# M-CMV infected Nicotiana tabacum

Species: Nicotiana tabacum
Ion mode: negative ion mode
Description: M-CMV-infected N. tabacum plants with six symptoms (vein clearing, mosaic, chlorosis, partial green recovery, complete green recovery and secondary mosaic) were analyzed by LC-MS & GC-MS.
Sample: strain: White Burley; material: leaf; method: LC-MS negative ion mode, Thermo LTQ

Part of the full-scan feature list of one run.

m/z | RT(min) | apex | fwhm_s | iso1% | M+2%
641.7 | 5.65 | 2.0e3 | 10 | - | -
684.4 | 5.65 | 1.8e3 | 3 | - | -
912.2 | 5.65 | 1.3e3 | 6 | - | -
410.6 | 5.65 | 8.6e2 | 2 | - | -
682.7 | 5.66 | 3.2e3 | 13 | - | -
956.8 | 5.66 | 2.7e3 | 2 | - | -
953.5 | 5.66 | 2.6e3 | 7 | - | -
341.7 | 5.66 | 2.5e3 | 3 | - | -
467.5 | 5.66 | 2.0e3 | 3 | - | -
807.6 | 5.66 | 1.5e3 | 5 | - | -
902.6 | 5.66 | 1.4e3 | 5 | - | -
300.4 | 5.67 | 3.9e3 | 2 | - | -
679.3 | 5.67 | 3.5e3 | 9 | - | -
778.7 | 5.67 | 2.6e3 | 6 | - | -
738.8 | 5.67 | 1.8e3 | 3 | - | -
250.3 | 5.67 | 1.8e3 | 6 | - | -
160.2 | 5.67 | 1.7e3 | 10 | - | -
156.2 | 5.67 | 1.3e3 | 3 | - | -
905.5 | 5.67 | 1.2e3 | 2 | - | -
81.0 | 5.67 | 8.6e2 | 5 | - | -
291.3 | 5.67 | 4.2e3 | 3 | - | -
400.0 | 5.67 | 4.2e3 | 6 | - | -
896.2 | 5.67 | 2.7e3 | 3 | 54 | -
382.7 | 5.67 | 1.9e3 | 5 | - | -
626.7 | 5.67 | 1.5e3 | 3 | - | -
588.9 | 5.67 | 1.2e3 | 3 | - | -
962.0 | 5.67 | 8.4e2 | 2 | - | -
677.4 | 5.68 | 5.3e3 | 3 | - | -
507.4 | 5.68 | 4.4e3 | 3 | - | -
464.8 | 5.68 | 4.0e3 | 6 | - | -
836.6 | 5.68 | 3.5e3 | 6 | - | -
389.2 | 5.68 | 2.9e3 | 13 | - | -
672.8 | 5.68 | 1.3e3 | 3 | - | -
858.6 | 5.69 | 5.5e3 | 12 | - | -
379.4 | 5.69 | 5.4e3 | 3 | - | -
144.3 | 5.69 | 5.0e3 | 5 | - | -
593.8 | 5.69 | 4.8e3 | 6 | - | -
680.1 | 5.69 | 4.3e3 | 6 | - | -
420.6 | 5.69 | 3.9e3 | 8 | - | -
816.2 | 5.69 | 3.5e3 | 4 | - | -
